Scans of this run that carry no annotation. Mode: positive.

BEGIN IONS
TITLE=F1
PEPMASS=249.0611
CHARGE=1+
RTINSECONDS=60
56.020 35
60.028 38
70.065 31
75.052 31
84.960 84
86.097 55
99.003 44
99.852 35
117.988 63
179.203 38
190.819 40
203.999 91
213.194 40
220.218 42
226.923 57
249.061 999
END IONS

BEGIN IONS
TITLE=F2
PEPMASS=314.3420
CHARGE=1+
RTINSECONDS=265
53.082 15
81.070 31
87.044 19
91.890 16
93.070 25
95.086 25
111.044 16
123.117 19
135.117 17
139.897 15
145.102 18
159.926 16
167.086 22
169.065 24
169.100 16
183.102 22
256.837 19
314.342 999
END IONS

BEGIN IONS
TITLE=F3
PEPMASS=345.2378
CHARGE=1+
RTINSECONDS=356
89.060 9
90.977 5
91.889 8
95.086 5
119.086 11
345.238 999
END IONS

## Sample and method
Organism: Homo sapiens
Acquired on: Q Exactive
Preparation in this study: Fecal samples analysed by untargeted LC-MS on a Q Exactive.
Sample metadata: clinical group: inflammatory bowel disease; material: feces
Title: IBD Stool Samples Metabolomics
MassIVE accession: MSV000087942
